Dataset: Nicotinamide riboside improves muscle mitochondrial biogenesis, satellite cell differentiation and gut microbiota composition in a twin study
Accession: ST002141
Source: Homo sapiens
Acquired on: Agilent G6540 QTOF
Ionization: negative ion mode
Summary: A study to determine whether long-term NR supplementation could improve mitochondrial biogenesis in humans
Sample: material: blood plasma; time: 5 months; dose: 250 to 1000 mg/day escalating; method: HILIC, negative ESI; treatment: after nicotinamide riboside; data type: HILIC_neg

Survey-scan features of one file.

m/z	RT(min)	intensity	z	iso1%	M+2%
901.007	11.18	9.0e2	-	-	-
242.990	11.18	8.1e2	-	-	-
876.999	11.18	7.7e2	-	-	-
272.993	11.18	7.7e2	-	-	-
608.999	11.19	1.1e3	-	-	-
744.996	11.19	1.0e3	-	-	-
621.001	11.19	9.9e2	-	-	-
845.004	11.19	9.6e2	-	-	-
795.003	11.19	8.9e2	-	-	-
796.998	11.19	8.8e2	-	-	-
799.002	11.19	8.0e2	-	-	-
588.997	11.19	8.0e2	-	-	-
226.996	11.20	1.2e3	-	-	-
428.997	11.20	1.1e3	-	-	-
524.999	11.20	1.1e3	-	-	-
705.002	11.20	1.1e3	-	-	-
731.000	11.20	1.0e3	-	-	-
394.988	11.20	9.4e2	-	-	-
869.004	11.20	9.3e2	-	-	-
878.997	11.20	8.0e2	-	-	-
642.998	11.21	1.2e3	-	-	-
601.000	11.21	1.2e3	-	-	-
512.999	11.21	1.1e3	-	-	-
647.000	11.21	1.0e3	-	-	-
739.002	11.21	9.8e2	-	-	-
543.002	11.21	9.2e2	1	57	-
913.000	11.21	8.5e2	-	-	-
266.991	11.21	7.7e2	-	-	-
499.001	11.22	1.1e3	-	-	-
645.005	11.22	1.1e3	-	-	-
763.010	11.22	1.1e3	-	-	-
708.999	11.22	1.1e3	-	-	-
819.005	11.22	9.2e2	-	-	-
259.000	11.23	1.2e3	-	-	-
320.999	11.23	1.2e3	-	-	-
771.005	11.23	1.1e3	-	-	-
801.005	11.23	9.6e2	-	-	-
365.003	11.23	9.4e2	-	-	-
805.006	11.23	9.2e2	-	-	-
839.009	11.23	8.9e2	-	-	-
679.005	11.24	1.1e3	-	-	-
715.000	11.24	1.0e3	-	-	-
717.007	11.24	1.0e3	-	-	-
732.997	11.24	9.8e2	-	-	-
354.991	11.24	9.8e2	-	-	-
641.000	11.24	9.7e2	-	-	-
773.011	11.24	9.6e2	-	-	-
815.002	11.24	8.9e2	-	-	-
841.010	11.24	7.8e2	-	-	-
751.003	11.25	1.0e3	-	-	-
530.999	11.25	1.0e3	-	-	-
556.992	11.25	9.5e2	-	-	-
348.991	11.25	8.5e2	-	-	-
620.995	11.26	1.1e3	-	-	-
719.002	11.26	1.0e3	-	-	-
599.003	11.26	9.8e2	-	-	-
657.002	11.26	9.6e2	-	-	-
412.996	11.26	9.5e2	-	-	-
168.991	11.26	9.2e2	-	-	-
824.997	11.26	8.7e2	-	-	-
935.002	11.26	7.7e2	-	-	-
576.997	11.27	1.2e3	-	-	-
538.997	11.27	1.1e3	-	-	-
291.006	11.27	1.1e3	-	-	-
701.003	11.27	1.1e3	-	-	-
250.993	11.27	1.1e3	-	-	-
659.003	11.27	1.0e3	-	-	-
787.003	11.27	1.0e3	-	-	-
595.001	11.27	1.0e3	-	-	-
671.004	11.27	9.9e2	-	-	-
678.993	11.27	9.7e2	-	-	-
735.002	11.27	8.8e2	-	-	-
842.997	11.27	8.1e2	-	-	-
281.003	11.27	8.0e2	-	-	-
633.000	11.28	1.1e3	-	-	-
304.995	11.28	1.1e3	-	-	-
449.001	11.29	1.2e3	-	-	-
378.998	11.29	1.2e3	-	-	-
584.996	11.29	1.1e3	-	-	-
789.001	11.29	1.0e3	-	-	-
749.003	11.29	9.5e2	-	-	-
947.008	11.29	7.8e2	-	-	-
673.001	11.30	1.2e3	-	-	-
230.987	11.30	9.6e2	-	-	-
821.008	11.30	9.1e2	-	-	-
330.981	11.30	7.7e2	-	-	-
504.999	11.31	1.2e3	-	-	-
683.000	11.31	1.1e3	-	-	-
753.003	11.31	1.1e3	-	-	-
665.001	11.31	1.0e3	-	-	-
274.993	11.31	1.0e3	-	-	-
428.992	11.31	9.3e2	-	-	-
823.007	11.31	9.3e2	-	-	-
709.006	11.31	8.9e2	-	-	-
273.000	11.31	8.3e2	-	-	-
915.006	11.31	7.8e2	-	-	-
925.004	11.31	7.8e2	-	-	-
336.994	11.32	1.0e3	-	-	-
236.981	11.32	9.9e2	-	-	-
687.007	11.32	9.8e2	-	-	-
841.000	11.32	9.0e2	1	54	-
404.989	11.33	1.1e3	-	-	-
697.002	11.33	1.1e3	-	-	-
731.008	11.33	1.1e3	-	-	-
765.004	11.33	9.4e2	-	-	-
859.004	11.33	9.1e2	-	-	-
953.008	11.33	7.8e2	-	-	-
648.994	11.34	9.9e2	-	-	-
759.009	11.34	8.6e2	-	-	-
1019.007	11.34	8.0e2	-	-	-
681.002	11.35	1.1e3	-	-	-
732.997	11.35	1.0e3	-	-	-
246.995	11.35	9.5e2	-	-	-
380.991	11.35	9.0e2	-	-	-
833.008	11.35	8.8e2	-	-	-
675.000	11.36	1.1e3	-	-	-
698.999	11.36	1.1e3	-	-	-
777.003	11.36	1.0e3	-	-	-
538.993	11.36	9.8e2	-	-	-
837.002	11.36	9.8e2	-	-	-
312.991	11.36	9.6e2	-	-	-
340.995	11.37	1.2e3	-	-	-
474.997	11.37	1.2e3	-	-	-
460.995	11.37	1.2e3	-	-	-
703.002	11.37	1.0e3	-	-	-
643.002	11.37	9.8e2	-	-	-
893.005	11.37	8.2e2	-	-	-
272.995	11.37	8.1e2	-	-	-
511.002	11.38	1.1e3	-	-	-
775.005	11.38	1.0e3	-	-	-
526.995	11.38	1.0e3	-	-	-
446.996	11.38	1.0e3	-	-	-
827.012	11.38	9.9e2	-	-	-
302.987	11.38	9.5e2	-	-	-
260.997	11.38	7.7e2	-	-	-
316.991	11.39	1.2e3	-	-	-
338.989	11.39	1.1e3	-	-	-
772.998	11.39	1.0e3	-	-	-
721.000	11.39	9.3e2	-	-	-
553.000	11.40	1.1e3	-	-	-
537.003	11.40	1.0e3	-	-	-
360.995	11.40	1.0e3	-	-	-
659.002	11.40	9.6e2	-	-	-
364.996	11.40	9.5e2	-	-	-
767.009	11.40	9.2e2	-	-	-
857.006	11.40	9.1e2	-	-	-
867.006	11.40	8.9e2	-	-	-
290.990	11.40	8.6e2	-	-	-
835.003	11.40	8.4e2	-	-	-
256.986	11.41	1.2e3	-	-	-
518.996	11.41	1.2e3	-	-	-
652.997	11.41	1.1e3	-	-	-
895.007	11.41	1.1e3	-	-	-
543.000	11.41	1.0e3	-	-	-
845.012	11.41	9.4e2	-	-	-
841.010	11.41	8.5e2	-	-	-
961.010	11.41	8.3e2	-	-	-
635.000	11.42	1.2e3	-	-	-
650.995	11.42	1.1e3	-	-	-
827.003	11.42	1.1e3	-	-	-
342.988	11.42	1.1e3	-	-	-
803.009	11.42	1.0e3	-	-	-
735.006	11.42	9.7e2	-	-	-
329.001	11.42	9.6e2	-	-	-
817.001	11.42	9.5e2	-	-	-
779.000	11.42	9.0e2	-	-	-
496.993	11.42	8.2e2	-	-	-
442.995	11.43	1.2e3	-	-	-
250.993	11.43	1.1e3	-	-	-
607.000	11.43	1.1e3	-	-	-
598.994	11.43	1.1e3	-	-	-
280.987	11.43	9.7e2	-	-	-
246.986	11.43	8.2e2	-	-	-
849.004	11.43	8.0e2	-	-	-
682.997	11.44	1.2e3	-	-	-
354.994	11.44	1.2e3	-	-	-
691.000	11.44	1.1e3	-	-	-
791.006	11.44	9.8e2	-	-	-
709.001	11.44	9.4e2	-	-	-
620.992	11.44	8.1e2	-	-	-
707.004	11.45	1.2e3	-	-	-
637.004	11.45	1.2e3	-	-	-
745.002	11.45	1.1e3	-	-	-
649.007	11.45	1.1e3	-	-	-
430.991	11.45	9.9e2	-	-	-
641.006	11.45	8.1e2	-	-	-
436.994	11.46	1.2e3	-	-	-
422.994	11.46	1.2e3	-	-	-
713.003	11.46	1.2e3	-	-	-
611.002	11.46	1.1e3	-	-	-
675.001	11.46	9.9e2	-	-	-
821.006	11.46	9.2e2	-	-	-
937.010	11.46	8.6e2	-	-	-
919.006	11.46	8.6e2	-	-	-
242.989	11.46	8.4e2	-	-	-
530.998	11.47	1.2e3	-	-	-
521.001	11.47	1.1e3	-	-	-
415.002	11.47	1.1e3	-	-	-
815.010	11.47	9.3e2	-	-	-
819.008	11.47	8.8e2	-	-	-
512.995	11.48	1.0e3	-	-	-
761.005	11.48	9.7e2	-	-	-
334.994	11.48	9.0e2	-	-	-
248.997	11.48	7.8e2	-	-	-
366.989	11.49	1.2e3	-	-	-
527.003	11.49	1.2e3	-	-	-
552.992	11.49	1.2e3	-	-	-
542.994	11.49	1.0e3	-	-	-
468.999	11.49	1.0e3	-	-	-
865.009	11.49	8.3e2	-	-	-
869.005	11.49	8.2e2	-	-	-
653.000	11.50	1.2e3	1	40	-
320.998	11.50	1.0e3	-	-	-
799.006	11.50	1.0e3	-	-	-
640.998	11.50	8.8e2	-	-	-
837.010	11.50	8.3e2	-	-	-
528.994	11.50	8.1e2	-	-	-
636.995	11.51	1.1e3	-	-	-
556.997	11.51	1.1e3	-	-	-
642.998	11.51	1.0e3	-	-	-
803.015	11.51	9.3e2	-	-	-
839.002	11.51	9.2e2	-	-	-
797.004	11.51	9.1e2	-	-	-
284.996	11.51	9.0e2	-	-	-
1009.008	11.51	8.1e2	-	-	-
1005.009	11.51	7.9e2	-	-	-
532.992	11.52	1.1e3	-	-	-
665.001	11.52	1.1e3	-	-	-
638.993	11.52	9.8e2	-	-	-
240.992	11.52	9.6e2	-	-	-
875.004	11.52	8.6e2	-	-	-
212.996	11.52	8.2e2	-	-	-
274.990	11.52	7.7e2	-	-	-
223.001	11.52	7.7e2	-	-	-
230.988	11.53	1.1e3	-	-	-
272.997	11.53	9.2e2	-	-	-
670.997	11.53	8.9e2	-	-	-
610.994	11.53	8.8e2	-	-	-
495.004	11.53	8.4e2	-	-	-
853.009	11.53	8.3e2	-	-	-
899.000	11.53	8.0e2	-	-	-
352.994	11.54	1.1e3	-	-	-
500.991	11.54	1.1e3	-	-	-
534.993	11.54	1.1e3	-	-	-
585.006	11.54	1.0e3	-	-	-
831.003	11.54	1.0e3	-	-	-
246.999	11.54	9.2e2	-	-	-
738.999	11.54	9.2e2	-	-	-
883.009	11.54	8.1e2	-	-	-
342.994	11.55	1.2e3	-	-	-
512.999	11.55	1.1e3	-	-	-
336.992	11.55	1.1e3	-	-	-
540.993	11.55	1.1e3	-	-	-
746.999	11.55	1.1e3	-	-	-
312.993	11.55	9.3e2	-	-	-
571.003	11.56	1.2e3	-	-	-
274.994	11.56	1.2e3	-	-	-
627.001	11.56	1.2e3	-	-	-
536.997	11.56	1.0e3	-	-	-
584.991	11.56	9.0e2	-	-	-
811.004	11.56	8.9e2	-	-	-
836.999	11.56	8.7e2	1	53	-
887.002	11.56	8.4e2	-	-	-
927.005	11.56	7.7e2	-	-	-
727.001	11.57	1.2e3	-	-	-
879.008	11.57	8.4e2	-	-	-
362.992	11.58	1.2e3	-	-	-
697.001	11.58	1.1e3	-	-	-
813.001	11.58	9.4e2	-	-	-
753.006	11.58	7.9e2	-	-	-
973.008	11.58	7.8e2	-	-	-
392.988	11.59	1.2e3	-	-	-
639.002	11.59	1.1e3	-	-	-
645.009	11.59	1.1e3	-	-	-
548.994	11.59	1.1e3	-	-	-
692.999	11.59	9.2e2	-	-	-
580.998	11.60	1.2e3	-	-	-
416.998	11.60	1.2e3	-	-	-
552.995	11.60	1.1e3	-	-	-
825.008	11.60	1.0e3	-	-	-
669.005	11.60	9.2e2	-	-	-
286.988	11.60	8.8e2	-	-	-
837.007	11.60	8.3e2	-	-	-
666.994	11.60	8.2e2	-	-	-
476.995	11.61	1.2e3	-	-	-
180.991	11.61	1.1e3	-	-	-
394.986	11.61	9.9e2	-	-	-
844.998	11.61	9.2e2	-	-	-
496.995	11.62	1.2e3	-	-	-
829.000	11.62	9.8e2	-	-	-
824.997	11.62	8.2e2	-	-	-
280.985	11.62	7.7e2	-	-	-
366.993	11.63	1.2e3	-	-	-
671.005	11.63	1.1e3	-	-	-
258.996	11.63	9.6e2	-	-	-
474.990	11.63	9.5e2	-	-	-
871.005	11.63	9.2e2	-	-	-
983.010	11.63	8.1e2	-	-	-
755.002	11.64	1.0e3	-	-	-
634.996	11.64	9.3e2	-	-	-
893.017	11.64	8.1e2	-	-	-
851.014	11.64	8.0e2	-	-	-
911.003	11.64	8.0e2	-	-	-
236.978	11.65	8.9e2	-	-	-
891.008	11.65	7.9e2	-	-	-
711.002	11.66	1.1e3	-	-	-
765.006	11.66	9.2e2	-	-	-
240.991	11.66	8.8e2	-	-	-
320.996	11.66	8.2e2	-	-	-
625.002	11.67	1.1e3	-	-	-
344.985	11.67	1.1e3	-	-	-
539.000	11.67	1.0e3	-	-	-
695.001	11.67	1.0e3	1	45	-
643.000	11.67	9.9e2	-	-	-
436.993	11.68	1.2e3	-	-	-
553.000	11.68	1.1e3	-	-	-
644.996	11.68	1.1e3	-	-	-
192.990	11.68	1.0e3	-	-	-
362.997	11.68	1.0e3	-	-	-
785.003	11.68	1.0e3	-	-	-
334.989	11.68	9.3e2	-	-	-
298.996	11.68	8.6e2	-	-	-
865.015	11.68	8.5e2	-	-	-
907.009	11.68	8.4e2	-	-	-
497.006	11.68	8.3e2	-	-	-
252.975	11.68	7.6e2	-	-	-
693.004	11.69	1.1e3	-	-	-
707.003	11.69	1.0e3	-	-	-
280.986	11.69	1.0e3	-	-	-
757.007	11.69	9.2e2	-	-	-
703.005	11.69	8.9e2	-	-	-
917.002	11.69	8.7e2	-	-	-
484.998	11.71	1.2e3	-	-	-
428.995	11.71	1.1e3	-	-	-
510.996	11.71	1.1e3	-	-	-
791.006	11.71	1.0e3	-	-	-
751.008	11.71	8.9e2	-	-	-
841.006	11.71	8.6e2	-	-	-
723.016	11.71	8.4e2	-	-	-
537.000	11.72	1.2e3	-	-	-
410.994	11.72	1.2e3	-	-	-
518.996	11.72	1.1e3	-	-	-
689.002	11.72	1.1e3	-	-	-
713.004	11.72	9.5e2	-	-	-
254.989	11.72	8.9e2	-	-	-
412.995	11.72	8.1e2	-	-	-
548.999	11.73	1.2e3	-	-	-
500.992	11.73	1.2e3	-	-	-
259.001	11.73	1.2e3	-	-	-
668.998	11.73	1.0e3	-	-	-
620.999	11.73	1.0e3	-	-	-
736.994	11.73	1.0e3	-	-	-
749.003	11.73	9.8e2	-	-	-
807.009	11.73	8.9e2	-	-	-
246.982	11.73	8.4e2	-	-	-
328.997	11.73	7.7e2	-	-	-
726.997	11.73	7.7e2	-	-	-
272.996	11.73	7.7e2	-	-	-
524.997	11.74	1.1e3	-	-	-
262.994	11.75	1.2e3	-	-	-
729.004	11.75	1.1e3	-	-	-
426.996	11.75	1.1e3	-	-	-
446.993	11.75	1.1e3	-	-	-
739.001	11.75	1.0e3	-	-	-
360.998	11.75	9.9e2	-	-	-
607.009	11.75	8.7e2	-	-	-
512.997	11.76	1.1e3	-	-	-
747.004	11.76	1.0e3	-	-	-
715.002	11.76	1.0e3	-	-	-
859.006	11.76	1.0e3	-	-	-
887.009	11.76	1.0e3	-	-	-
494.998	11.76	9.5e2	-	-	-
282.999	11.76	9.4e2	-	-	-
829.002	11.76	8.5e2	-	-	-
587.001	11.77	1.2e3	-	-	-
291.000	11.77	1.1e3	-	-	-
352.988	11.77	1.0e3	-	-	-
877.009	11.77	9.3e2	-	-	-
246.996	11.77	9.3e2	-	-	-
260.998	11.77	8.7e2	-	-	-
328.990	11.77	8.5e2	-	-	-
873.007	11.77	8.1e2	-	-	-
921.007	11.77	7.9e2	-	-	-
444.991	11.78	1.2e3	-	-	-
392.988	11.78	1.0e3	-	-	-
809.000	11.78	8.9e2	-	-	-
863.011	11.78	7.8e2	-	-	-
320.999	11.79	1.1e3	-	-	-
596.993	11.79	1.0e3	-	-	-
735.010	11.79	9.9e2	-	-	-
849.001	11.79	8.6e2	-	-	-
224.998	11.79	8.1e2	-	-	-
835.000	11.79	8.0e2	-	-	-
845.010	11.79	7.8e2	-	-	-
437.000	11.80	1.2e3	-	-	-
630.998	11.80	1.2e3	-	-	-
706.997	11.80	1.0e3	-	-	-
310.995	11.80	8.6e2	-	-	-
292.987	11.80	8.3e2	-	-	-
634.997	11.81	1.0e3	-	-	-
